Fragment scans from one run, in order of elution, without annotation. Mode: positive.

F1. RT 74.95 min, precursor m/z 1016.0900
998.1639,100
999.1050,41
981.2985,34
980.1447,9
960.1893,8
956.1744,8
984.2922,7
963.2684,7
606.8545,6
510.9723,6
634.7396,6
971.1691,6
716.9045,6
942.1035,5

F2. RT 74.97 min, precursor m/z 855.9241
838.0623,100
587.8149,13
838.9353,12
573.8154,11
517.7408,11
829.1670,11
772.0199,9
559.7698,7
617.8306,7
797.9907,6
603.9202,6
786.1785,6
531.6990,6
477.6754,5

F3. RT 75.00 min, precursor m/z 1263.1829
1245.4823,100
1246.3959,81
1207.4369,26
1203.2666,22
1244.6255,21
1227.5272,21
333.3824,12
1009.0785,12
1151.3424,10
1090.3086,9
1022.1333,9
951.1095,8
665.8035,7
1217.4320,7

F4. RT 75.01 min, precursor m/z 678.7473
660.8620,100
661.8055,65
323.3877,24
634.9091,13
590.8229,12
548.8524,6
301.2404,5
620.6854,5
648.9166,4
357.3178,4
506.7855,4
618.8244,4
622.7382,4

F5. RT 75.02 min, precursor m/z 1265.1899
1247.4432,100
1248.3459,53
1205.5383,30
680.7108,27
1209.2261,11
1229.6034,11
1121.3219,10
652.8057,9
1010.7454,9
1207.5815,7
678.6819,7
1233.4235,6
1177.4342,6
1221.5085,6

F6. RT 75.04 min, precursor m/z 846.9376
829.1029,100
830.1104,70
590.8184,32
356.4136,22
300.3367,19
534.6982,18
591.7880,10
661.7468,9

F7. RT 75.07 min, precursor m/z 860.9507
860.9505,100
300.3259,63
356.3887,44
282.3155,8
338.3786,8
328.3571,5
842.9346,4
184.0728,3
357.3922,2
301.3297,2
272.2952,2

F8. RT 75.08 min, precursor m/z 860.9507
356.3910,100
300.3047,99
844.0294,95
843.0881,81
842.1064,21
282.3052,12
328.2247,11
338.3394,10
815.1019,8
800.9047,8
592.5200,7
301.2520,7
357.3719,7
576.7554,6

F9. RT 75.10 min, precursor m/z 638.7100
619.9166,100
620.9070,30

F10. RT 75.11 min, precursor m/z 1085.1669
184.0730,100
1085.1631,99
1067.1494,17
1029.0205,12
538.8538,7
537.0283,6
471.8394,6
95.0867,6
725.0618,5
733.8253,5
854.0486,5
180.2225,5
340.9116,5
595.1742,5

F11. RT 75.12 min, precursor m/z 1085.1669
1067.3009,100
1038.3540,30
1068.2791,29
1029.2494,11
1049.3282,9
1024.9463,7
832.7839,7
1039.3218,7
1040.5453,4
493.6795,4
833.6378,4
1050.2981,4
801.0447,4
1009.3030,3

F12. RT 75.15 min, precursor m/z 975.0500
958.1970,100
957.2238,8
940.1827,5

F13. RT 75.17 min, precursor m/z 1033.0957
1015.2554,100
1000.1282,32
968.3240,23
998.1233,21
980.2566,20
977.1385,20
1016.2738,18
945.3313,12
950.3944,12
978.1898,11
984.0320,10
975.0967,10
999.1456,9
986.8987,8

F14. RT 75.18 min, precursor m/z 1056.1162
1038.2333,100
1000.3142,21
1039.2654,14
1020.3271,10
1021.3898,7
996.3077,7
1028.4528,5
999.2954,5
1010.3567,5
980.3636,4
982.2407,4
997.9897,3
1014.2864,3
804.2356,3

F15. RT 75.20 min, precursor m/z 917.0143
900.1066,100
899.1921,68
898.2925,9
604.8665,7
576.7458,6
804.0990,5
594.9135,5
857.0004,5
887.2422,5
882.2631,5
858.9554,5
881.5756,5
579.9926,4
660.8312,4

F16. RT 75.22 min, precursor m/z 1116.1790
1061.1866,100
1099.3699,99
864.8518,24
1081.3947,15
809.0759,15
1075.4508,14
1073.1903,14
1100.1810,13
1086.7515,11
818.2755,11
1060.1975,11
1005.1973,11
1057.1133,10
997.3926,10

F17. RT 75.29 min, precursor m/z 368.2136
132.0815,100
350.3486,15
351.2767,7
308.2248,4

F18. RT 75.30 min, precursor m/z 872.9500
855.0793,100
856.0775,81
636.9440,77
687.8059,39
573.8005,19
837.1765,15
184.0629,13
517.7145,12
812.9487,11
838.0648,8
815.0774,8
284.2700,7
845.2180,7
575.7586,5

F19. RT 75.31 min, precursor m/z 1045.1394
1027.1357,100
550.5932,56
203.1429,50
184.0715,46
430.2998,36
171.9065,34
340.2312,33
654.2381,33
613.2030,32
648.9792,30
558.7917,30
392.7382,30
106.9140,28

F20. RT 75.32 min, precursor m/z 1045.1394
1027.1936,100
1028.1517,66
1010.3497,28
984.9061,20
634.8981,14
982.3672,12
550.9305,10
992.2144,10
650.8960,9
987.3065,9
1001.4238,9
1003.1819,8
606.8472,8
746.2938,7

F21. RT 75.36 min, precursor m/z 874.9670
858.1334,100
857.1772,98
562.7478,18
618.9257,13
575.7105,10
856.4410,10
590.7673,9
689.8167,9

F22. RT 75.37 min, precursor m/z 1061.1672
184.0733,100
109.1010,27
648.7047,26
965.3234,25
214.7494,24
836.9850,24
860.2476,23
144.9491,23
1004.9545,23
530.4500,22
487.3617,22
929.6591,22
504.4958,21
558.1204,21

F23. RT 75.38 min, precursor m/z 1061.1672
1043.2848,100
1006.1772,13
1025.3704,6
1026.3046,5
1005.2130,5
1044.2896,5

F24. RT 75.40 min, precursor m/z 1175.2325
1175.2185,100
1062.9677,15
1119.0389,8
666.8751,6
352.3791,6
277.2917,5
888.4305,5
680.5194,5
311.7054,5
150.9129,5
284.2167,4
105.0925,4
909.2441,4
159.8230,4

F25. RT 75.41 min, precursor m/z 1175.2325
1119.2500,100
1157.3921,45
1118.3925,13
1063.2351,11
1120.2499,7
1074.4548,4
923.1744,3
1101.3314,3
1117.4792,3

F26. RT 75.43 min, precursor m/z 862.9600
862.9594,100
300.3257,21
301.3292,16
356.3885,11
357.3917,11
296.3310,5
844.9478,5
297.3343,4
843.9444,3
352.3934,3
302.3323,3
353.3969,3
282.3154,2
358.3945,2

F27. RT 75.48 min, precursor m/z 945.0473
928.1539,100
927.3551,72
926.2671,18
915.2566,6
887.1704,5
884.8613,5
910.2737,4
620.8523,4
885.7135,4

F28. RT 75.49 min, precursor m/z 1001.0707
983.1783,100
966.1914,48
984.2451,43
941.2385,6
943.0619,6
948.2341,5
927.2723,5
965.2858,4
969.2236,4
828.9324,4
971.3434,4
594.8412,3
622.7341,3
888.1732,3

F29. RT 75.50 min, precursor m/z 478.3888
460.4647,100
461.4877,73
459.5338,37
419.3395,19
420.3987,18
418.4025,13
337.3869,12
443.4772,11
415.5080,8
421.4063,8
434.4077,6
470.0461,5
404.4014,5
414.8141,5

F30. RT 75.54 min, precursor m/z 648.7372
648.9326,100
648.1487,13

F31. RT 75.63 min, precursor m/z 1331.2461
1315.4586,100
1314.6129,69
665.8699,20
1313.5494,13
993.1846,13
1274.5950,12
341.2994,12
1272.4398,12
1276.5490,12
1218.4573,11
1027.1329,10
1214.6437,10
824.8995,10
339.4018,10

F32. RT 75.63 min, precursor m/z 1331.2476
1314.4937,100
1313.5756,87
665.9066,68
666.8693,65
664.9183,28
1272.5802,25
1273.7045,21
597.8589,17
1312.6191,14
959.8594,13
1176.3986,13
379.3743,12
1040.2211,12
1219.3195,11

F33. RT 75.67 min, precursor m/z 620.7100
602.6763,100
603.7149,44

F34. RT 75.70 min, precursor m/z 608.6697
590.8063,100
591.8254,46
352.4747,26
296.3885,18

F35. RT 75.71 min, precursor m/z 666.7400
647.9722,100
648.9672,16

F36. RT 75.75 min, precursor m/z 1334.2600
1316.6042,100
1317.4274,44
1274.5348,33
695.7650,24
722.7960,22
1275.6265,20
694.8058,19
723.8934,17
1276.5933,15
1315.6554,13
1222.4403,11
1278.5063,9
1273.0531,9
1298.5427,9

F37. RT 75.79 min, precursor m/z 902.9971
886.1748,100
885.1764,81
590.7833,29
646.9619,18
591.7913,10
884.3523,9
603.6383,9
666.9847,8
647.8990,7

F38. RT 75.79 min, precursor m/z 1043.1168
1025.1003,100
243.1743,98
538.5890,55
636.5483,46
871.6764,46
882.2811,45
740.0372,44
302.2000,44
207.1605,43
748.7194,43
618.5137,42
695.6838,42
418.4580,40
482.8735,40

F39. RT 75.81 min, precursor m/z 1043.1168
1008.2714,100
1025.2052,78
1026.2775,65
990.2651,17
538.7225,9
997.4974,8
1013.4142,8
1007.3430,7
983.1493,6
969.3051,6
790.6649,4
243.1209,4
985.2252,4
984.2607,4

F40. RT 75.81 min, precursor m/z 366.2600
95.0849,100
257.7296,86
109.1012,74
306.8289,61
97.1010,58
106.9144,56
285.9725,56
152.8714,55
194.9126,51
168.8516,51
152.8637,44

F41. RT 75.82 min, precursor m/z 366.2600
348.2799,100
349.3754,47
306.3424,18
308.3613,17
309.2962,16
310.2708,8
294.2970,8
322.1594,7
331.3285,7
254.1739,6
221.2538,6
320.2701,5
132.1647,5
307.3465,5

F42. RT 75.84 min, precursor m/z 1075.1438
1057.3428,100
1027.9618,42
997.9974,41
1010.3091,38
1019.3251,18
1039.2734,18
1058.3719,17
1040.3468,16
1022.2559,13
1015.2570,12
987.2847,12
605.7874,10
1031.4874,9
992.4504,8

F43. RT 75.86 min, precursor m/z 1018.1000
1001.2825,100
1000.2957,28
983.1260,10
942.1080,5
956.2869,4
887.1794,3
663.8899,3
999.5179,3

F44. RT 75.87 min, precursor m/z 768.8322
768.8325,100
637.7056,5
636.7017,1
132.1385,1
558.5980,1

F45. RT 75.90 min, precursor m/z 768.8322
637.8546,100
636.8762,20
627.7400,6
751.8528,6
750.7025,4
523.6189,4
638.8119,4
558.7976,4

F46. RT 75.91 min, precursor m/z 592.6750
574.6326,100

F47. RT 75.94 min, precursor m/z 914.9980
897.0820,100
898.1356,69
880.2205,17
854.8987,12
879.0741,9
590.8042,9
883.1158,7
905.5948,7
857.3505,7
859.3320,7
856.0928,6
858.2484,5
899.2246,5
826.8757,5

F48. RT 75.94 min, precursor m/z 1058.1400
184.0733,100
217.1214,64
1040.1807,48
606.7465,36
988.1350,34
208.9196,32
330.6676,32
1029.4258,32
183.1292,31
588.1833,31
698.4030,29
499.5851,29
189.1438,28
278.1828,28

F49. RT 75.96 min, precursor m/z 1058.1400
1041.3175,100
1040.2379,81
1023.3093,15
998.0664,10
1022.3413,9
1005.3668,8
1002.3274,6
594.7896,5
1000.1569,5
451.2804,4
889.9524,3
998.9851,3
973.9287,3
936.1716,3

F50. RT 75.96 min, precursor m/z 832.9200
832.9220,100
300.3257,83
272.2947,30
356.3884,29
328.3571,29
296.3309,25
814.9106,17
282.3153,10
352.3931,9
324.3621,9
268.2999,8
338.3780,6
310.3465,4
254.2840,3

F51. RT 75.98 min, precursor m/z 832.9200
815.0903,100
300.3491,41
816.0500,32
356.4329,30
355.2182,5

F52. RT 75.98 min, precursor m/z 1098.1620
1081.1693,100
1034.8848,79
106.9133,62
188.1532,62
917.4117,62
95.0855,55
297.1324,51
151.8350,51
407.8064,51
925.0854,50

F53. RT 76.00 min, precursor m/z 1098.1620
1081.3254,100
1082.3058,43
1041.2302,14
1080.4579,14
1067.2850,13
1064.3844,13
1046.3711,11
1039.1503,10
1043.2875,10
1045.6250,9
1063.4784,9
1065.4260,7
1034.0730,6
817.2412,6

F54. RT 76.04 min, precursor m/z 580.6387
562.7851,100
563.7681,61
324.4315,17
296.3749,14
352.4975,11

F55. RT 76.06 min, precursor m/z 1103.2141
1085.4297,100
1048.2794,58
1047.4370,29
1046.6508,19
1019.0996,15
1067.5743,13
851.3105,12
1005.2485,12
894.7340,11
1086.6294,10
1054.9973,9
608.7767,9
782.8829,9
850.2285,9

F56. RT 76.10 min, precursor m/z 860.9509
860.9512,100
300.3258,25
356.3885,14
296.3309,6
842.9412,4
352.3932,3
282.3153,3
328.3569,2
338.3773,2
272.2950,1

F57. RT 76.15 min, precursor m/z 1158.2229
1141.3970,100
1103.2047,62
1100.0211,34
903.2469,32
1124.5887,23
1123.3142,23
1073.9755,14
1128.8085,14
1101.6031,13
1098.9690,13
1021.2883,13
1142.4645,12
610.1283,11
667.8701,11

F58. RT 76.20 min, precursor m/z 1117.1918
1099.3387,100
864.6506,26
1100.6476,21
1059.3910,15
949.2621,14
1078.3408,12
983.7075,10
1080.7400,10
1052.4491,10
818.0765,9
1033.1292,9
927.1465,9
510.7196,8
933.9308,7

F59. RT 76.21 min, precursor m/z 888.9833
888.9827,100
356.3886,17
300.3258,11
328.3573,10
352.3933,4
870.9722,4
272.2947,4
296.3309,3
324.3623,2
338.3777,2
282.3156,1
310.3467,1
268.3001,1
871.9744,1

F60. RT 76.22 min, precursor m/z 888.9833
871.1404,100
356.4063,63
328.3826,33
300.3280,29
872.1426,24
352.4314,11
338.4042,9
272.2684,8
296.3394,5
357.3767,5

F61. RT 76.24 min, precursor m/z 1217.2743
1217.2740,100
609.6719,91
608.6688,80
665.7368,38
553.6088,33
552.6042,29
664.7366,27
580.6331,17
1105.0205,15
581.6433,14
636.7017,12
637.7126,9
649.0665,9
264.9002,7

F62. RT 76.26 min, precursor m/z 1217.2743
1161.3694,100
609.7618,99
608.7949,87
665.9152,49
664.8794,40
552.8251,22
1199.3939,22
553.7086,22
1105.2301,15
636.8192,12
581.7975,11
637.8703,10
580.8419,10
1160.3444,7

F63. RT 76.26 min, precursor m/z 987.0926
969.0607,100
111.1170,81
97.1009,79
356.3898,67
296.3305,61
300.3234,58
95.0855,39
370.3825,34
687.7410,33
908.5156,33
471.9400,31
891.6613,30
511.7336,30
506.0818,29

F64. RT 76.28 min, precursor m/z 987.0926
970.2290,100
969.3209,88
968.3340,20
929.1006,8
952.4141,7
927.0826,6
866.0859,4
928.2531,4
827.8285,3

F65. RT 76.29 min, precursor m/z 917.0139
917.0093,100
356.3886,17
300.3253,10
898.9955,4
298.3085,3
592.6400,2
338.3766,2
829.5707,2
282.3152,2
328.3568,2
296.3299,2
357.3918,2
309.2741,2
140.1432,2

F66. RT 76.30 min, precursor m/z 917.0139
900.0621,100
899.0061,88
592.8802,11
858.9080,11
882.0837,9
872.9640,8
830.7516,7
901.2053,6
883.1193,6
856.6954,6
857.8175,6
829.7939,6
874.0618,6
648.8920,5

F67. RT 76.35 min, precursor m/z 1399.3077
1383.5453,100
1382.6528,57
1287.8170,28
1344.7103,26
1343.7816,21
1301.4091,19
1342.5769,18
1288.5181,18
1354.7550,14
847.5931,14
848.2997,14
1095.2401,13
1381.9772,13
823.6287,12

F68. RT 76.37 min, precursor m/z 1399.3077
1382.4136,100
1380.9834,11
545.6926,9
954.1078,8
1343.7683,8
792.1072,8
531.6284,7
1353.5468,7
849.4935,7
1339.6689,7
1383.1757,7
1342.3691,6
818.0430,6
1350.8171,6

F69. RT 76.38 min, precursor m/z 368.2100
132.1029,100
350.4175,15
351.3226,6
340.3574,3

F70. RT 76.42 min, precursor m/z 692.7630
674.9351,100
675.9280,59
520.6817,5
282.3405,4
356.4142,4

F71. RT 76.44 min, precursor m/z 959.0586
942.2310,100
941.2386,86
646.9067,41
647.8906,22
942.8682,5

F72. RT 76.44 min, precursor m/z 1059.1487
184.0732,100
201.1270,79
1059.1361,38
1042.1368,14
413.4057,13
551.0783,11
267.8131,10
635.4044,10
312.8218,10
931.7200,10
1007.5103,9
109.1023,8
338.8283,8
329.2072,8

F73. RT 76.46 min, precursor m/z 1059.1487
1043.3053,100
1042.2522,17
1025.3431,5
1044.1831,5
1007.4558,3

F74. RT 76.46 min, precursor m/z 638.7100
638.7089,100
353.3971,36
325.3659,35
619.6948,31
324.3622,27
352.3936,22
620.6982,18
354.4002,8
326.3692,7
357.3917,4
329.3605,4
297.3345,3
381.4284,3
328.3571,3

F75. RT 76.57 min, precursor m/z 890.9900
890.9920,100
356.3886,16
357.3916,14
300.3258,11
328.3571,10
329.3607,8
301.3293,8
871.9755,5
872.9778,4
272.2948,4
352.3936,3
353.3969,3
296.3311,3
324.3622,2

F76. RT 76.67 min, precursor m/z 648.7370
648.7368,100
647.7266,51
648.9564,1
648.4595,1
649.0551,1
648.5546,1
648.9963,1
648.4953,1
649.1015,1
648.9059,1

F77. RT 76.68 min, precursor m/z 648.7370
630.8148,100

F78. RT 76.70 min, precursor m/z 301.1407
301.1410,100
240.2318,3
282.3152,2
244.1811,2
245.0782,1
277.8266,1
140.1436,1
294.8268,1

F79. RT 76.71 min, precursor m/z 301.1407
283.2462,100
240.2709,68
284.2190,49
241.2007,40
244.2480,25
259.2120,20
227.0492,18
135.0158,17
173.1985,17
218.2131,15
267.3010,15
199.1295,14
245.2643,13
191.1888,12

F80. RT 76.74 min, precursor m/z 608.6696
590.8203,100
591.8127,43
352.4930,24
296.3938,23

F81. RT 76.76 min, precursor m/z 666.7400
647.9631,100
648.9776,15

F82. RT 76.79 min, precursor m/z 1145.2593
1127.4193,100
1090.3424,33
892.7543,23
893.8536,22
1128.4570,19
1091.3347,16
569.9338,15
1086.1497,14
1085.3527,14
621.6074,13
664.8397,12
1105.7357,9
1092.4000,8
998.3501,8

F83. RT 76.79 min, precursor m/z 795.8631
664.7324,100
132.1383,14
795.8549,10

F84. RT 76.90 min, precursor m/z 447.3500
289.1697,100
141.1285,87
307.2032,46
429.4171,33
85.1109,25
431.1883,22
99.0872,20
430.3584,8
149.0668,7
389.4211,6
411.3414,5
387.3613,4
428.3907,4
235.2856,3

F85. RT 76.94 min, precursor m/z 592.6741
592.6744,100
591.6637,71
592.5154,1
592.8655,1
592.4283,1
591.8605,1
592.4693,1
592.3417,1
592.3837,1
591.9051,1
592.9056,1
591.9477,1
592.9483,1
592.2953,1

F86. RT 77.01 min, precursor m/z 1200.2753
1183.5695,100
1172.3134,25
1165.7305,22
1182.9617,19
1166.8004,17
1184.4468,17
795.1056,17
1171.5276,16
639.6591,16
1130.1072,14
1142.5619,14
569.8342,12
890.8336,11
1173.3857,11

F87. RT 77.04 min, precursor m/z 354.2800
103.0912,100
175.1412,64
118.1357,36
337.3296,36

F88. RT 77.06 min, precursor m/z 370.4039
352.4365,100
353.2705,19
329.0667,15
310.2703,8
328.1945,6
311.2438,5
312.1360,4

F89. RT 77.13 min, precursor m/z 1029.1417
184.0732,100
1011.1074,90
577.0234,57
367.6868,46
720.1353,41
113.9848,40
603.2263,40
284.7561,39
176.1214,39
424.9732,38
617.7398,37
767.2302,35
161.9890,34

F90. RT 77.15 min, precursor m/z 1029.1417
1011.2456,100
1012.2103,87
970.0834,13
971.0768,11
689.4337,9
856.9406,9
994.2366,9
999.2677,8
764.9297,8
912.1235,8
934.1401,7
969.0162,7
1020.9707,6
641.9532,6

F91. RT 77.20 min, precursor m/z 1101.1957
1084.3348,100
1083.3245,9
1082.6899,4
1066.3315,4

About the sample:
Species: Homo sapiens
Mass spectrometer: LTQ Orbitrap Velos
This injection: treatment: mock infection; method: lipidomics LC-MS/MS positive mode, HSS T3 column, LTQ Orbitrap Velos; time: 36 h; material: primary human airway epithelial cells
Project: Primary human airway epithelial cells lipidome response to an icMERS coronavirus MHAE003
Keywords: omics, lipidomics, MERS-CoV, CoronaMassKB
